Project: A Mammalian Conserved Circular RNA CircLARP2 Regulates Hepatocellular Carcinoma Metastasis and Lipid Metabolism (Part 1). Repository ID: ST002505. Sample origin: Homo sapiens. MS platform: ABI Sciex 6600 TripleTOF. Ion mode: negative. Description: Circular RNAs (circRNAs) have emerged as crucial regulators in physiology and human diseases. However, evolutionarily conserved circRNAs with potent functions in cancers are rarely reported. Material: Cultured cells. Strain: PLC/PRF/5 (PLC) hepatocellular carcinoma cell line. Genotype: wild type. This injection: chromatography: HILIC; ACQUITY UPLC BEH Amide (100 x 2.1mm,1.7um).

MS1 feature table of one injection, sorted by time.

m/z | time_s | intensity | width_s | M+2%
1142.739 | 747 | 5.4e5 | 7 | 66
820.592 | 747 | 4.0e5 | 8 | -
802.643 | 747 | 3.4e5 | 6 | -
1383.874 | 747 | 3.3e5 | 8 | -
904.646 | 747 | 2.9e5 | 7 | -
906.548 | 747 | 1.7e5 | 7 | -
656.586 | 747 | 1.6e5 | 10 | -
900.533 | 747 | 1.6e5 | 9 | -
856.652 | 747 | 1.5e5 | 11 | -
1016.578 | 747 | 1.3e5 | 7 | -
1184.794 | 747 | 1.2e5 | 4 | -
960.673 | 748 | 8.9e5 | 8 | 27
650.575 | 748 | 8.2e5 | 7 | 12
954.606 | 748 | 3.8e5 | 9 | -
1288.736 | 748 | 3.4e5 | 6 | 36
1265.849 | 748 | 3.3e5 | 9 | 31
948.589 | 748 | 2.2e5 | 10 | -
1236.731 | 748 | 2.1e5 | 12 | 61
1282.725 | 748 | 1.9e5 | 4 | -
604.569 | 748 | 1.5e5 | 5 | -
256.956 | 748 | 1.5e5 | 22 | -
963.649 | 748 | 1.4e5 | 5 | -
672.574 | 748 | 1.3e5 | 8 | -
714.607 | 748 | 1.0e5 | 5 | -
1204.798 | 749 | 4.0e5 | 9 | 31
578.554 | 749 | 3.3e5 | 7 | -
242.944 | 749 | 3.2e5 | 10 | -
614.531 | 749 | 2.6e5 | 7 | 41
1277.851 | 749 | 2.5e5 | 6 | -
641.550 | 749 | 2.1e5 | 6 | -
945.647 | 749 | 1.8e5 | 7 | -
936.630 | 749 | 1.7e5 | 6 | -
325.185 | 749 | 1.0e5 | 31 | -
664.592 | 750 | 1.7e5 | 6 | -
919.631 | 750 | 1.6e5 | 11 | -
529.464 | 751 | 5.6e5 | 6 | -
1502.196 | 751 | 4.0e5 | 8 | 49
838.522 | 751 | 2.9e5 | 6 | -
832.507 | 751 | 2.5e5 | 6 | -
934.658 | 751 | 2.4e5 | 8 | -
1476.178 | 751 | 2.0e5 | 6 | -
838.636 | 751 | 1.7e5 | 9 | -
1357.861 | 751 | 1.5e5 | 6 | -
1004.728 | 751 | 1.4e5 | 5 | -
852.577 | 751 | 1.4e5 | 9 | -
1570.181 | 751 | 1.4e5 | 6 | -
310.932 | 751 | 1.1e5 | 8 | -
248.961 | 751 | 1.1e5 | 10 | -
760.511 | 751 | 1.1e5 | 8 | -
1552.210 | 751 | 1.0e5 | 8 | -
1454.097 | 752 | 1.9e5 | 5 | 54
309.281 | 752 | 1.1e5 | 5 | -
890.548 | 752 | 1.1e5 | 6 | -
784.589 | 753 | 1.4e6 | 8 | 12
794.655 | 753 | 1.0e6 | 6 | -
864.538 | 753 | 9.8e5 | 8 | 17
1480.932 | 753 | 8.2e5 | 7 | 42
822.566 | 753 | 6.4e5 | 8 | 13
1432.117 | 753 | 6.3e5 | 6 | 36
912.633 | 753 | 5.2e5 | 7 | -
784.626 | 753 | 4.6e5 | 8 | -
1524.224 | 753 | 4.2e5 | 6 | -
908.647 | 753 | 4.0e5 | 6 | -
926.508 | 753 | 3.4e5 | 8 | -
786.522 | 753 | 3.0e5 | 9 | -
932.525 | 753 | 2.8e5 | 7 | -
1395.878 | 753 | 2.6e5 | 8 | 44
743.580 | 753 | 1.2e5 | 27 | -
828.490 | 753 | 1.2e5 | 6 | -
994.495 | 753 | 1.1e5 | 4 | -
893.699 | 753 | 1.1e5 | 5 | -
830.632 | 754 | 1.2e6 | 8 | -
826.681 | 754 | 9.2e5 | 7 | 18
612.560 | 754 | 4.6e5 | 6 | -
834.609 | 754 | 4.2e5 | 5 | 20
1528.212 | 754 | 4.2e5 | 6 | 77
826.562 | 754 | 3.7e5 | 10 | -
822.604 | 754 | 3.6e5 | 16 | -
1488.142 | 754 | 3.1e5 | 6 | 46
798.596 | 754 | 2.7e5 | 6 | -
863.659 | 754 | 2.2e5 | 6 | -
940.674 | 754 | 2.0e5 | 6 | -
842.544 | 754 | 1.9e5 | 6 | -
785.660 | 754 | 1.6e5 | 7 | -
873.486 | 754 | 1.4e5 | 6 | -
1506.128 | 754 | 1.4e5 | 5 | -
690.607 | 754 | 1.3e5 | 7 | -
884.537 | 754 | 1.3e5 | 6 | -
791.562 | 754 | 1.1e5 | 6 | -
858.522 | 755 | 1.0e6 | 7 | 17
1480.114 | 755 | 7.4e5 | 7 | 52
870.660 | 755 | 7.1e5 | 7 | -
728.929 | 755 | 5.4e5 | 10 | -
1484.146 | 755 | 3.9e5 | 7 | 55
1556.248 | 755 | 3.8e5 | 5 | 52
988.704 | 755 | 2.7e5 | 10 | -
1508.143 | 755 | 2.5e5 | 5 | 51
1548.103 | 755 | 1.5e5 | 5 | -
693.582 | 755 | 1.4e5 | 5 | -
768.590 | 755 | 1.3e5 | 5 | -
221.155 | 755 | 1.1e5 | 18 | -
676.591 | 756 | 1.4e6 | 7 | 12
846.678 | 756 | 1.0e6 | 8 | -
845.684 | 756 | 9.7e5 | 6 | -
728.213 | 756 | 4.5e5 | 7 | -
846.567 | 756 | 2.7e5 | 5 | -
281.249 | 756 | 2.4e5 | 8 | -
812.525 | 756 | 2.4e5 | 7 | -
666.562 | 756 | 2.3e5 | 5 | -
1038.713 | 756 | 2.3e5 | 5 | -
630.584 | 756 | 2.2e5 | 6 | -
1498.208 | 756 | 1.3e5 | 7 | -
673.483 | 756 | 1.2e5 | 20 | -
814.644 | 757 | 1.2e6 | 6 | 14
1369.863 | 757 | 9.7e5 | 7 | 38
1006.700 | 757 | 7.6e5 | 5 | 47
728.199 | 757 | 5.0e5 | 7 | -
1609.229 | 757 | 3.4e5 | 7 | -
728.909 | 757 | 3.3e5 | 9 | -
1769.282 | 757 | 2.9e5 | 4 | -
768.638 | 757 | 2.7e5 | 7 | -
906.661 | 757 | 2.5e5 | 5 | -
236.106 | 757 | 2.1e5 | 68 | -
1033.720 | 757 | 2.0e5 | 5 | -
1152.703 | 757 | 1.4e5 | 4 | -
464.316 | 757 | 1.4e5 | 9 | -
806.633 | 758 | 9.6e5 | 9 | 18
1323.857 | 758 | 2.8e5 | 3 | -
801.668 | 758 | 2.5e5 | 6 | -
820.668 | 758 | 2.4e5 | 4 | -
1515.226 | 758 | 1.2e5 | 5 | -
834.626 | 760 | 9.8e5 | 9 | -
799.605 | 760 | 2.8e5 | 9 | -
214.547 | 760 | 1.6e5 | 6 | -
857.240 | 761 | 8.8e5 | 6 | -
857.187 | 761 | 4.4e5 | 9 | -
1750.387 | 761 | 4.3e5 | 4 | -
860.151 | 761 | 2.0e5 | 7 | -
705.567 | 762 | 5.7e5 | 9 | -
1426.187 | 762 | 4.8e5 | 12 | 62
613.506 | 762 | 3.6e5 | 9 | -
1737.879 | 762 | 3.5e5 | 4 | -
971.666 | 762 | 3.2e5 | 8 | -
1002.600 | 762 | 2.6e5 | 10 | -
799.615 | 762 | 2.2e5 | 9 | -
1738.344 | 763 | 7.8e5 | 8 | 55
1670.860 | 763 | 4.3e5 | 5 | -
1058.700 | 763 | 4.0e5 | 11 | -
941.638 | 763 | 3.0e5 | 11 | -
1658.339 | 763 | 2.2e5 | 9 | -
1517.238 | 763 | 2.1e5 | 9 | -
858.193 | 764 | 4.3e5 | 8 | -
856.647 | 764 | 2.0e5 | 17 | -
1567.257 | 765 | 4.7e5 | 8 | -
835.675 | 765 | 4.6e5 | 9 | -
841.664 | 765 | 3.1e5 | 8 | -
1042.746 | 765 | 2.7e5 | 10 | -
1701.341 | 765 | 2.5e5 | 9 | -
800.620 | 766 | 8.3e5 | 10 | 13
1675.329 | 766 | 4.6e5 | 7 | -
726.628 | 766 | 4.5e5 | 8 | -
680.622 | 766 | 2.7e5 | 6 | -
1059.704 | 766 | 2.0e5 | 5 | -
1515.227 | 766 | 1.8e5 | 6 | -
936.673 | 767 | 6.4e5 | 9 | -
826.636 | 767 | 5.8e5 | 11 | -
832.105 | 767 | 5.1e5 | 9 | -
1712.331 | 767 | 4.6e5 | 12 | 50
831.243 | 767 | 3.4e5 | 8 | -
1699.337 | 767 | 3.3e5 | 13 | -
639.522 | 768 | 8.6e5 | 7 | -
732.584 | 768 | 4.7e5 | 11 | -
870.624 | 768 | 4.7e5 | 18 | 97
1154.782 | 769 | 9.3e5 | 7 | 26
821.635 | 769 | 7.6e5 | 7 | -
961.621 | 769 | 5.8e5 | 8 | 26
1452.201 | 769 | 4.7e5 | 9 | 45
822.567 | 769 | 4.2e5 | 10 | -
816.592 | 769 | 3.9e5 | 5 | -
1686.311 | 769 | 2.7e5 | 6 | 71
1649.311 | 769 | 2.2e5 | 8 | -
945.643 | 769 | 2.1e5 | 5 | -
798.566 | 769 | 2.0e5 | 4 | -
823.675 | 769 | 1.6e5 | 11 | -
844.610 | 770 | 9.8e5 | 17 | 78
967.638 | 770 | 7.1e5 | 7 | -
928.629 | 770 | 5.3e5 | 8 | -
954.645 | 770 | 5.0e5 | 13 | 25
962.687 | 770 | 2.4e5 | 6 | -
895.668 | 770 | 2.2e5 | 10 | -
852.653 | 770 | 1.6e5 | 23 | -
793.618 | 770 | 1.5e5 | 5 | -
665.539 | 771 | 1.1e6 | 6 | -
716.562 | 771 | 9.8e5 | 9 | -
1207.809 | 771 | 7.2e5 | 7 | 30
1161.804 | 771 | 4.0e5 | 8 | -
864.652 | 771 | 2.8e5 | 10 | -
716.526 | 771 | 2.4e5 | 60 | -
1164.757 | 771 | 2.3e5 | 12 | -
807.635 | 771 | 2.0e5 | 7 | -
